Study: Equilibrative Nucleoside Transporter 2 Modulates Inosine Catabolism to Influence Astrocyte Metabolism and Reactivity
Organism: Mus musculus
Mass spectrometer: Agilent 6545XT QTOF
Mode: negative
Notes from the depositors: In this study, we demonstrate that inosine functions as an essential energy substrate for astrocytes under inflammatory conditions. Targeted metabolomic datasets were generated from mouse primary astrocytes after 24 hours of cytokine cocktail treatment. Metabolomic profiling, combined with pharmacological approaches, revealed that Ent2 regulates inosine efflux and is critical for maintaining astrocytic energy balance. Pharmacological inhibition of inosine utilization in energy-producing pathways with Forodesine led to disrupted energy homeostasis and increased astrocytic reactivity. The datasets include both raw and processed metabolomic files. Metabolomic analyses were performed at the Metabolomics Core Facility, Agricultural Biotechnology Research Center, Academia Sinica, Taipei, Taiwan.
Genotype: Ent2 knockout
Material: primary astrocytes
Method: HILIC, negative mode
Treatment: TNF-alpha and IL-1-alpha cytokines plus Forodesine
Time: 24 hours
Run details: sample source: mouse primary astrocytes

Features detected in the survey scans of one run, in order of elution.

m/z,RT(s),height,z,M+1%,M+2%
231.0,13,2.8e2,-,-,-
234.0,14,3.3e2,-,-,-
131.0,19,2.9e2,-,-,-
231.0,23,3.1e2,-,-,-
234.0,33,3.6e2,-,-,-
116.9,37,3.4e2,-,-,-
80.9,37,3.3e2,-,-,-
202.9,53,3.1e2,-,-,-
113.0,64,3.1e2,-,-,-
217.0,84,2.6e2,-,-,-
217.0,87,2.8e2,-,-,-
115.0,90,3.7e2,-,-,-
261.0,92,2.7e2,-,-,-
201.0,96,3.7e2,-,-,-
269.0,97,3.2e2,-,-,-
165.0,109,3.7e2,-,-,-
173.0,109,2.9e2,-,-,-
260.9,113,2.9e2,-,-,-
88.0,120,3.1e2,-,-,-
217.1,126,3.5e2,-,-,-
130.9,126,3.1e2,-,-,-
103.0,127,3.3e2,-,-,-
649.4,128,3.7e2,-,-,-
136.9,128,3.5e2,-,-,-
103.0,134,2.8e2,-,-,-
88.0,140,3.3e2,-,-,-
127.0,146,3.5e2,-,-,-
73.0,146,2.8e2,-,-,-
69.0,147,2.7e2,-,-,-
73.0,154,3.4e2,-,-,-
69.0,156,2.4e2,-,-,-
187.1,163,3.3e2,-,-,-
73.0,170,3.3e2,-,-,-
257.9,174,3.3e2,-,-,-
73.0,187,3.1e2,-,-,-
197.0,191,3.3e2,-,-,-
904.7,197,3.6e2,-,-,-
1022.7,197,3.4e2,-,-,-
903.7,198,3.8e2,-,-,-
1002.7,199,3.5e2,-,-,-
